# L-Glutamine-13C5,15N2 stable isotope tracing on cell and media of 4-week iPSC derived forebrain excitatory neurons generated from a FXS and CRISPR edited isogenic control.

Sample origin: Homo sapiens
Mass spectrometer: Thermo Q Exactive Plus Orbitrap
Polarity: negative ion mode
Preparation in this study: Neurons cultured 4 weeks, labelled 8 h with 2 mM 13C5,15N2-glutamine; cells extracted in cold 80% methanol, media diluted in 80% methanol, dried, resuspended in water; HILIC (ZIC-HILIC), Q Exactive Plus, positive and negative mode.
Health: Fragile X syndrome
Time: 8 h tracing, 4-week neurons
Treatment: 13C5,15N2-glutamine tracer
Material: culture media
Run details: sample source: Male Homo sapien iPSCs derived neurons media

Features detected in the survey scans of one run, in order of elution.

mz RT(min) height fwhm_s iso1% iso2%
265.085 11.22 1.6e5 4 - -
221.068 11.22 1.5e5 6 - -
231.100 11.22 1.5e5 6 - -
249.090 11.22 1.5e5 3 - -
266.116 11.22 1.5e5 6 - -
227.094 11.22 1.5e5 6 - -
152.082 11.22 1.5e5 27 - -
245.079 11.22 1.5e5 3 - -
204.052 11.22 1.5e5 9 - -
139.061 11.22 1.5e5 13 - -
201.041 11.22 1.4e5 40 - -
209.068 11.22 1.4e5 16 - -
226.085 11.22 1.4e5 6 - -
176.093 11.22 1.4e5 6 - -
175.098 11.22 1.4e5 6 - -
103.029 11.22 1.3e5 14 - -
112.003 11.22 1.3e5 14 - -
253.121 11.22 1.3e5 6 - -
224.058 11.22 1.3e5 6 - -
202.062 11.22 1.3e5 7 - -
240.100 11.22 1.3e5 6 - -
279.100 11.22 1.3e5 6 - -
241.121 11.22 1.3e5 4 - -
270.100 11.22 1.2e5 4 - -
256.120 11.22 1.2e5 3 - -
225.078 11.22 1.2e5 4 - -
248.079 11.22 1.2e5 7 - -
245.116 11.22 1.2e5 6 - -
154.965 11.27 1.3e5 12 - -
117.019 11.29 6.4e5 6 - -
156.041 11.29 1.4e5 12 - -
170.072 11.29 1.3e5 10 - -
123.066 11.29 1.3e5 7 - -
211.062 11.29 1.2e5 10 - -
121.029 11.31 4.4e5 9 - -
216.928 11.31 3.7e5 90 - -
131.060 11.31 1.3e5 14 - -
140.034 11.31 1.2e5 9 - -
149.071 11.31 1.2e5 13 - -
76.987 11.36 6.6e5 12 - -
84.019 11.36 3.1e5 20 - -
97.003 11.36 2.8e5 30 - -
119.035 11.36 2.4e5 6 - -
127.014 11.36 1.9e5 12 - -
139.014 11.36 1.6e5 26 - -
72.992 11.36 1.5e5 25 - -
145.040 11.36 1.4e5 13 - -
190.081 11.36 1.2e5 9 - -
233.068 11.36 1.2e5 4 - -
174.946 11.44 4.0e5 84 - -
422.088 11.46 2.2e5 10 11 -
158.943 11.48 1.7e5 66 - -
229.084 11.53 2.9e5 7 4 -
84.019 11.53 1.8e5 6 - -
187.081 11.53 1.3e5 6 - -
171.030 11.53 1.3e5 12 - -
226.110 11.53 1.2e5 7 - -
76.987 11.58 5.4e5 6 - -
76.003 11.58 4.5e5 7 - -
73.016 11.58 2.9e5 6 - -
100.998 11.58 1.6e5 6 - -
117.019 11.60 4.7e5 6 - -
124.014 11.60 1.8e5 22 - -
119.035 11.60 1.5e5 7 - -
71.012 11.60 1.3e5 84 - -
404.132 11.63 1.8e5 10 - -
252.924 11.63 1.8e5 65 - -
230.105 11.68 3.3e5 10 - -
243.100 11.68 3.2e5 13 - -
115.014 11.68 3.2e5 6 - -
226.073 11.68 3.1e5 12 - -
141.030 11.68 2.5e5 16 - -
109.003 11.68 2.3e5 12 - -
246.100 11.68 2.2e5 13 - -
223.074 11.68 2.2e5 16 - -
167.045 11.68 2.1e5 12 - -
253.085 11.68 1.9e5 26 - -
194.057 11.68 1.9e5 12 - -
215.057 11.68 1.9e5 12 - -
168.077 11.68 1.9e5 13 - -
220.084 11.68 1.9e5 10 - -
227.105 11.68 1.8e5 9 - -
258.100 11.68 1.8e5 10 - -
269.116 11.68 1.7e5 23 - -
257.116 11.68 1.7e5 12 - -
197.083 11.68 1.7e5 17 - -
221.068 11.68 1.7e5 7 - -
234.100 11.68 1.6e5 9 - -
158.054 11.68 1.6e5 16 - -
188.046 11.68 1.6e5 25 - -
164.065 11.68 1.5e5 19 - -
107.060 11.68 1.5e5 17 - -
231.089 11.68 1.5e5 19 - -
285.111 11.68 1.5e5 9 - -
204.077 11.68 1.4e5 10 - -
204.052 11.68 1.4e5 16 - -
282.111 11.68 1.4e5 26 - -
252.100 11.68 1.4e5 10 - -
242.068 11.68 1.4e5 13 - -
294.112 11.68 1.4e5 9 - -
141.020 11.68 1.4e5 13 - -
192.041 11.68 1.4e5 6 - -
139.061 11.68 1.3e5 19 - -
121.003 11.68 1.3e5 14 - -
136.949 11.68 1.3e5 55 - -
123.066 11.68 1.3e5 35 - -
188.082 11.68 1.3e5 26 - -
207.052 11.68 1.3e5 7 - -
179.093 11.68 1.3e5 12 - -
187.081 11.68 1.2e5 16 - -
119.043 11.68 1.2e5 17 - -
206.057 11.68 1.2e5 7 - -
248.079 11.68 1.2e5 7 - -
198.042 11.68 1.2e5 7 - -
255.100 11.68 2.9e5 23 - -
230.068 11.68 2.1e5 16 - -
268.096 11.68 1.2e5 25 - -
94.003 11.70 5.9e5 6 - -
117.020 11.70 5.4e5 7 - -
129.018 11.70 4.9e5 14 - -
118.004 11.70 3.1e5 23 - -
79.029 11.70 2.8e5 13 - -
94.040 11.70 2.1e5 16 - -
187.073 11.70 1.8e5 9 - -
119.035 11.70 1.6e5 10 - -
180.041 11.70 1.6e5 14 - -
229.073 11.70 1.5e5 12 - -
174.030 11.70 1.2e5 26 - -
139.014 11.70 1.2e5 7 - -
216.052 11.70 1.2e5 16 - -
134.054 11.70 1.2e5 10 - -
192.088 11.70 1.2e5 20 - -
143.035 11.72 3.1e5 16 - -
254.105 11.72 1.4e5 12 - -
222.078 11.72 1.3e5 23 - -
238.073 11.72 1.3e5 19 - -
249.090 11.72 1.2e5 23 - -
238.870 11.75 1.9e5 30 - -
237.007 11.75 1.2e5 10 - -
579.028 11.78 1.6e5 13 55 15
117.019 11.82 4.9e5 7 - -
234.872 11.82 1.6e5 25 - -
257.080 11.82 1.2e5 23 - -
240.871 11.84 2.7e5 33 - -
237.871 11.84 1.8e5 26 - -
118.950 11.84 1.3e5 72 - -
170.996 11.87 2.0e5 52 - -
521.984 11.87 1.3e5 20 26 5
234.914 11.89 1.4e5 59 - -
325.185 11.94 2.0e5 78 - -
117.019 11.97 5.6e5 6 - -
228.089 11.97 5.2e5 3 - -
243.100 11.97 3.4e5 3 - -
226.073 11.97 3.2e5 3 - -
237.089 11.97 2.9e5 3 - -
242.105 11.97 2.6e5 3 - -
239.105 11.97 2.5e5 3 - -
269.116 11.97 2.2e5 3 - -
227.105 11.97 2.1e5 4 - -
253.085 11.97 2.1e5 3 - -
220.084 11.97 2.0e5 3 - -
258.100 11.97 1.8e5 3 - -
257.116 11.97 1.7e5 3 - -
234.099 11.97 1.7e5 3 - -
134.054 11.97 1.7e5 4 - -
222.078 11.97 1.6e5 3 - -
242.068 11.97 1.5e5 4 - -
119.035 11.97 1.4e5 9 - -
268.096 11.97 1.4e5 4 - -
231.100 11.97 1.3e5 3 - -
188.046 11.97 1.3e5 6 - -
121.059 11.97 1.3e5 4 - -
254.105 11.97 1.3e5 4 - -
266.116 11.97 1.3e5 4 - -
238.073 11.97 1.2e5 4 - -
238.085 11.97 1.2e5 4 - -
221.068 11.97 1.2e5 3 - -
244.120 11.97 1.2e5 4 - -
278.116 11.97 1.2e5 4 - -
257.079 11.97 1.2e5 3 - -
311.169 12.01 2.0e5 78 - -
162.959 12.09 1.3e5 30 - -
139.014 12.11 1.3e5 12 - -
153.066 12.13 4.9e5 22 - -
158.035 12.16 4.2e5 13 - -
146.046 12.16 2.0e5 13 - -
251.105 12.16 1.8e5 4 - -
223.074 12.16 1.8e5 7 - -
221.104 12.16 1.7e5 20 - -
181.051 12.16 1.7e5 10 - -
227.069 12.16 1.6e5 4 - -
187.073 12.16 1.5e5 13 - -
226.110 12.16 1.5e5 5 - -
296.127 12.16 1.3e5 5 - -
239.069 12.16 1.3e5 7 - -
209.068 12.16 1.3e5 13 - -
242.068 12.16 1.2e5 5 - -
237.089 12.16 2.7e5 7 - -
269.116 12.16 1.6e5 10 - -
164.046 12.18 7.6e5 13 - -
